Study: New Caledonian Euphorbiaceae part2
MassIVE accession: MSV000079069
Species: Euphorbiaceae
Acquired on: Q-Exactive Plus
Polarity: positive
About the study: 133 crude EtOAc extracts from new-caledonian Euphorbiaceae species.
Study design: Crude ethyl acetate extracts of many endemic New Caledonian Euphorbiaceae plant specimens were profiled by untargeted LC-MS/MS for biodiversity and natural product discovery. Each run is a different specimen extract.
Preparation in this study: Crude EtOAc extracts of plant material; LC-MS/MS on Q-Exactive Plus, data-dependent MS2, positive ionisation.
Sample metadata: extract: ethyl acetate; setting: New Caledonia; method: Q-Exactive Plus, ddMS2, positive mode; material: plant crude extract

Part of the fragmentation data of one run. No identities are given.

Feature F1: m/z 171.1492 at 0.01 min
72.0451:70; 83.0860:9; 89.0713:100; 171.1492:81

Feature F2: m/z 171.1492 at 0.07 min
72.0450:60; 83.0862:9; 89.0714:100; 126.1226:5; 171.1493:68

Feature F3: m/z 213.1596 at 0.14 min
54.0513:6; 88.0761:100; 120.9624:5; 140.8519:6

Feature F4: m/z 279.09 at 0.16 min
57.0707:5; 149.0234:100; 156.9116:4; 219.0570:6; 279.0934:25

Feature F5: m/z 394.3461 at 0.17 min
50.1940:6; 62.9177:6; 63.8493:100; 63.8530:16; 75.8220:6; 93.4180:6; 96.7744:24; 105.2981:6; 142.3454:7; 173.7299:7; 201.3858:6; 394.3481:56

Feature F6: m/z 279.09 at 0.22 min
62.1451:4; 65.8104:19; 92.3970:5; 149.0233:100; 219.0573:11; 279.0938:33

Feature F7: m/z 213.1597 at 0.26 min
55.5412:5; 56.2848:5; 61.2518:5; 64.1053:14; 64.1089:77; 80.6802:5; 88.0761:100; 151.1891:6; 195.6780:6

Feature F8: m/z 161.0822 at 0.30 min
68.0501:28; 79.0296:7; 93.0451:47; 95.0605:12; 96.0448:14; 105.0704:10; 119.0607:9; 119.0861:9; 120.0560:63; 121.0637:28; 125.9531:6; 134.0711:24; 161.0823:100

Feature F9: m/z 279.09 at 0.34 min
149.0235:100; 199.0956:4; 219.0565:5; 279.0927:21

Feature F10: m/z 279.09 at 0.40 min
65.9942:15; 149.0234:100; 178.1598:4; 279.0938:27

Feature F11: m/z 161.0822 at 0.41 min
52.9425:4; 54.0345:10; 68.0502:49; 79.0295:19; 92.0497:6; 93.0452:59; 95.0608:25; 96.0446:10; 111.0558:7; 119.0607:20; 119.0851:5; 120.0558:65; 121.0635:27; 133.1015:6; 134.0713:21; 161.0823:100

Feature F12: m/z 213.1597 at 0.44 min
55.9605:6; 71.9872:6; 88.0763:100; 153.1435:6; 213.1600:9

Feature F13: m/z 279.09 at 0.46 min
55.8924:4; 65.0265:18; 71.0863:6; 83.8699:3; 84.8770:4; 149.0233:100; 219.0563:4; 279.0941:31

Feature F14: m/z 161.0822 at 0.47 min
54.0346:8; 66.0344:6; 68.0502:47; 69.0453:9; 79.0296:6; 92.0495:5; 93.0452:67; 95.0607:18; 96.0448:19; 105.0450:5; 105.0704:6; 111.0555:6; 119.0605:23; 120.0558:96; 121.0637:41; 134.0716:18; 136.0505:6; 161.0824:100

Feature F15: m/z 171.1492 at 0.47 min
55.0550:5; 72.0449:69; 83.0860:10; 89.0714:100; 171.1492:81

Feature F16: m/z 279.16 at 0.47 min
87.9485:4; 149.0233:100; 192.8228:4; 194.1880:4

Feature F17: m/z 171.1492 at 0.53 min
59.0457:5; 72.0450:75; 83.0861:28; 89.0714:100; 171.1492:88

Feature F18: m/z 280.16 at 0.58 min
71.0861:7; 87.0499:6; 134.9675:6; 149.0231:100; 150.0274:8

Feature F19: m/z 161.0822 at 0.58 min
54.0345:10; 68.0501:41; 79.0296:8; 93.0452:60; 93.1265:5; 95.0611:9; 95.0861:6; 96.0450:22; 106.0526:6; 107.0611:6; 108.0561:6; 111.0550:6; 119.0607:24; 119.0854:7; 120.0558:65; 121.0639:35; 134.0716:9; 161.0824:100

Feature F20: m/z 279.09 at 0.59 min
71.0861:5; 121.9071:4; 149.0235:100; 219.0576:5; 279.0927:29

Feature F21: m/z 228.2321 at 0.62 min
63.8526:100; 74.0013:5; 96.7667:12; 136.7527:5; 228.2312:65

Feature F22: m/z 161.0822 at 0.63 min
54.0345:6; 67.0298:6; 68.0501:50; 69.0452:6; 79.0292:10; 92.0500:7; 93.0452:70; 94.0405:6; 95.0607:20; 96.0448:29; 105.0701:6; 107.0607:5; 111.0552:5; 119.0605:21; 120.0558:84; 121.0636:25; 134.0713:21; 161.0820:100

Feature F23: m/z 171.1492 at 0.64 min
55.0549:9; 72.0449:64; 83.0861:22; 89.0714:100; 171.1490:100

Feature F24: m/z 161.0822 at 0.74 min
54.0345:15; 66.0343:6; 67.0297:4; 68.0501:38; 79.0296:17; 85.0524:4; 92.0498:7; 93.0451:71; 95.0609:19; 96.0448:23; 108.0559:4; 111.0556:6; 119.0606:19; 119.0860:5; 120.0559:79; 121.0636:24; 134.0713:19; 161.0824:100

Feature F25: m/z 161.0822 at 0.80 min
54.0345:7; 67.0295:5; 68.0501:39; 79.0297:8; 92.0500:6; 93.0451:61; 95.0609:7; 96.0449:22; 105.0452:5; 105.0701:7; 107.0603:5; 108.0562:7; 119.0607:18; 119.0859:6; 120.0558:71; 121.0636:28; 134.0714:17; 161.0825:100

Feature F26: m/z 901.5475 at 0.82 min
69.0705:4; 473.1942:5; 499.2126:25; 500.2090:3; 501.2374:4; 517.2233:26; 518.2272:6; 527.2084:5; 529.2237:23; 530.2278:5; 535.2359:6; 545.2183:100; 546.2213:19; 555.2014:6; 563.2284:5; 573.2131:26; 574.2161:5; 605.2392:13

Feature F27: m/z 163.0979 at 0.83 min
54.0346:100; 81.0453:84; 82.0531:4; 95.0608:9; 97.0764:3; 107.0610:2; 112.9673:2; 113.9640:5; 120.0560:3; 121.0641:8; 121.0762:5; 122.0479:3; 122.0715:76; 123.0800:7; 136.0869:25; 140.0819:7; 146.0711:4; 163.0978:78

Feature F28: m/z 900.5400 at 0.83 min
69.0704:4; 83.0859:3; 473.1917:4; 499.2118:25; 501.2335:4; 516.2150:3; 517.2227:28; 518.2289:3; 527.2078:5; 529.2228:23; 535.2331:6; 545.2177:100; 555.2014:9; 561.2118:7; 562.2173:4; 563.2274:5; 573.2125:27; 605.2384:13

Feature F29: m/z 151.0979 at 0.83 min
67.0296:17; 68.0330:11; 68.0501:15; 69.0453:36; 69.9930:5; 82.0654:4; 83.0609:9; 84.0559:4; 93.0449:4; 109.0769:11; 110.0462:4; 110.0715:39; 110.0837:5; 111.0793:81; 122.0710:4; 124.0869:15; 134.0710:10; 151.0975:100

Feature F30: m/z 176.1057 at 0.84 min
61.0113:28; 72.9376:18; 79.0217:40; 89.9402:8; 90.9481:10; 113.9638:9; 116.9720:46; 122.9409:30; 132.9608:36; 134.9560:100; 143.9411:14; 145.9568:8; 148.9555:24; 150.9509:70; 150.9694:9; 152.9665:27; 153.9590:31; 168.9614:12

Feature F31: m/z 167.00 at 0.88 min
61.0114:30; 62.0192:9; 62.9906:10; 71.9300:10; 78.0140:18; 79.0218:51; 90.9482:11; 114.9863:11; 115.9645:11; 116.9095:14; 134.9199:78; 139.0003:19; 141.0162:16; 142.9670:52; 143.9672:16; 150.9509:11; 152.9303:21; 157.0110:100

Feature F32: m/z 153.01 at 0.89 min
61.0113:18; 63.0071:14; 70.9425:16; 71.9299:16; 72.9377:16; 79.0218:41; 101.0137:37; 109.0111:64; 110.0189:10; 111.9686:30; 114.0032:11; 118.0163:14; 122.9423:10; 123.0084:100; 129.9790:9; 130.9665:16; 141.0160:17; 148.9770:19

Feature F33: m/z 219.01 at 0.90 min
61.0113:29; 63.0071:6; 79.0218:2; 134.9562:40; 139.0005:5; 140.9967:4; 150.9512:31; 152.9667:17; 157.0111:53; 158.0141:12; 159.0066:100; 168.9616:6; 174.9513:7; 178.9458:11; 192.9621:44; 196.9567:5; 200.9999:7; 219.0097:12

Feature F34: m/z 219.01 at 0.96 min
61.0113:23; 79.0216:3; 134.9562:28; 139.0002:5; 140.9961:6; 150.9511:22; 152.9666:10; 157.0110:56; 158.0141:15; 158.9535:2; 159.0066:100; 168.9614:3; 174.9517:7; 178.9459:6; 192.9621:47; 196.9567:5; 200.9994:7; 219.0102:10

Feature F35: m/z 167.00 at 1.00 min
61.0114:23; 71.9299:7; 72.9376:5; 78.0140:10; 79.0218:29; 88.9530:7; 90.9482:9; 116.9093:11; 120.0805:6; 123.0051:5; 134.9198:56; 139.0003:15; 141.0159:13; 142.9669:39; 143.9671:12; 149.0233:5; 152.9301:16; 157.0110:100

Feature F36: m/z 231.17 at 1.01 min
55.0550:5; 61.0113:3; 83.0496:3; 85.9800:2; 101.0601:5; 114.0916:100; 115.0951:5; 131.1180:21; 213.1597:11; 214.1440:6

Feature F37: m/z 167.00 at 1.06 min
61.0114:25; 71.9299:6; 72.9378:5; 78.0140:8; 79.0218:23; 88.9531:8; 90.9483:10; 116.9093:9; 120.0810:5; 134.9198:50; 139.0003:20; 141.0160:16; 142.9669:38; 143.9671:12; 149.0235:5; 150.9513:3; 152.9303:16; 157.0110:100

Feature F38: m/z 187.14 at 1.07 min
55.9351:12; 61.0113:4; 79.0218:7; 88.0221:6; 90.9482:5; 105.9350:8; 113.9639:3; 114.0916:100; 115.0950:3; 118.9428:4; 123.9453:3; 128.9509:8; 131.1180:3; 135.9452:4; 142.9503:14; 150.9509:4; 163.9403:8; 181.9505:3

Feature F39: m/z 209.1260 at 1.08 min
61.0114:5; 62.0191:3; 79.0219:5; 89.9396:3; 95.0496:3; 131.9747:3; 134.9199:14; 149.0598:4; 167.9172:3; 167.9540:11; 174.9853:5; 184.9697:12; 185.9275:39; 185.9648:13; 186.9272:12; 190.9326:4; 203.9383:100; 209.1261:71

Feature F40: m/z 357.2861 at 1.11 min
69.0702:2; 96.0812:15; 113.1074:6; 114.0916:96; 115.0947:3; 131.1180:32; 209.1649:24; 210.1682:2; 226.1915:9; 227.1753:100; 228.1790:5; 244.2019:53; 245.2049:4; 322.2492:13; 339.2753:13; 340.2587:32; 341.2613:2; 357.2859:47

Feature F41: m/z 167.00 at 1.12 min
61.0114:25; 64.9897:5; 71.9299:6; 72.9376:6; 78.0141:8; 79.0218:29; 88.9530:7; 90.9482:8; 107.0860:6; 116.9094:9; 134.9198:50; 139.0003:22; 141.0161:19; 142.9669:40; 143.9671:10; 149.0236:7; 152.9303:15; 157.0110:100

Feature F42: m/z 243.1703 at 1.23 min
84.9602:5; 85.0653:40; 113.0600:29; 114.0915:100; 115.0950:3; 131.1179:14; 208.1323:3

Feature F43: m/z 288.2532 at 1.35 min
62.0607:13; 69.0705:9; 85.0652:5; 102.0917:100; 103.0950:2; 123.1169:4; 128.1074:4; 184.1696:4; 202.1800:21; 288.2531:37

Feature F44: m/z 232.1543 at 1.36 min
55.0550:8; 69.0704:4; 96.0811:4; 101.0601:6; 114.0916:100; 115.0754:3; 115.0949:5; 132.1020:16; 214.1437:31

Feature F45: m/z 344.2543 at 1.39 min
89.0602:7; 96.0811:7; 114.0916:100; 115.0950:3; 131.1180:23; 133.0864:2; 214.1438:3; 227.1754:32; 228.1596:12; 244.2020:14; 326.2437:14; 327.2265:12

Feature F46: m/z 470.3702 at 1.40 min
96.0812:23; 113.1076:9; 114.0916:100; 131.1180:18; 209.1648:46; 226.1914:20; 227.1753:87; 228.1597:12; 228.1794:7; 244.2018:47; 322.2485:32; 339.2758:14; 340.2589:42; 341.2668:6; 357.2861:42; 452.3596:15; 453.3440:23; 470.3704:43

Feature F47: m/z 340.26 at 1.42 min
69.0704:14; 79.0546:4; 96.0812:81; 97.0649:4; 113.1075:31; 114.0916:95; 115.0756:6; 115.0948:2; 209.1648:100; 210.1677:7; 224.8958:2; 226.1914:12; 227.1753:55; 228.1590:9; 322.2486:31; 340.2589:62

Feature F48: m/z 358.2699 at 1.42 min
69.0705:3; 96.0812:11; 114.0916:100; 131.1180:4; 132.1019:11; 209.1647:13; 227.1753:34; 228.1593:64; 229.1622:3; 245.1857:30; 322.2483:4; 340.2594:10; 341.2428:14; 358.2701:18

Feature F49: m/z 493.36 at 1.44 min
79.0216:2; 126.0070:2; 328.6684:2; 413.6974:3; 474.3422:2; 493.3554:100

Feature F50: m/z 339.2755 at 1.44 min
69.0705:1; 79.0218:1; 96.0811:14; 113.1075:5; 114.0915:32; 131.1182:1; 209.1650:13; 226.1912:5; 227.1751:16; 322.2488:4; 339.2753:100

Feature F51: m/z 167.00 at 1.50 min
61.0113:20; 71.9300:6; 72.9376:5; 78.0138:4; 79.0218:17; 88.9529:8; 90.9483:7; 107.0858:5; 116.9096:7; 120.0808:5; 134.9198:45; 139.0005:19; 141.0162:16; 142.9670:26; 143.9668:7; 149.0235:8; 152.9301:10; 157.0110:100

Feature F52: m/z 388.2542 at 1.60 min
55.7142:3; 65.6566:15; 89.0601:100; 112.6171:4; 133.0860:28; 150.3236:3; 174.9458:3

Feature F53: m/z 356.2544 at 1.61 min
85.0653:11; 96.0812:8; 113.0600:12; 113.1076:3; 114.0916:100; 115.0947:2; 131.1180:11; 166.1225:2; 190.1225:5; 208.1333:22; 226.1921:2; 227.1755:13; 244.2019:6

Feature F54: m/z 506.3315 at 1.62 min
63.9092:4; 63.9128:11; 181.9757:1; 206.1602:1; 268.0804:1; 363.8983:1; 490.2047:1; 506.3309:100

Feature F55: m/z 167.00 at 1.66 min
61.0113:20; 72.9377:5; 79.0217:20; 88.9530:9; 90.9481:7; 107.0858:5; 115.9642:5; 116.9093:7; 120.0809:5; 123.0057:5; 134.9197:37; 139.0002:20; 141.0159:15; 142.9670:27; 143.9670:8; 149.0235:6; 152.9302:7; 157.0109:100

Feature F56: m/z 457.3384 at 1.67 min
96.0813:10; 114.0916:100; 115.0949:3; 131.1179:15; 209.1636:3; 226.1908:6; 227.1754:46; 228.1594:18; 228.1783:3; 244.2015:18; 327.2271:8; 340.2598:10; 341.2391:4; 357.2829:5; 439.3275:15; 440.3137:8

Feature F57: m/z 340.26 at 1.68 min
64.9149:3; 64.9185:6; 69.0704:15; 96.0812:92; 97.0650:2; 113.1075:39; 114.0915:99; 115.0754:2; 150.9510:2; 209.1647:100; 210.1676:5; 226.1909:10; 227.1751:53; 228.1592:11; 228.1781:3; 322.2488:36; 323.2530:2; 340.2591:73

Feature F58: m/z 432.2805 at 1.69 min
64.0137:15; 64.0175:10; 87.0447:3; 89.0602:100; 90.0632:3; 133.0858:31

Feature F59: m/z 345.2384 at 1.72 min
69.0706:3; 96.0811:6; 114.0916:100; 115.0760:3; 132.1019:16; 227.1751:9; 228.1593:59; 245.1857:15; 327.2272:24

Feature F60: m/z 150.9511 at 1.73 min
61.0113:100; 67.9354:7; 70.9583:5; 72.9377:24; 90.9480:10; 102.9302:9; 105.9173:9; 105.9633:14; 107.9602:11; 109.0148:8; 117.9169:5; 120.9405:44; 126.9721:6; 128.0188:7; 135.9276:22; 138.9509:14; 140.9512:5; 150.9509:35
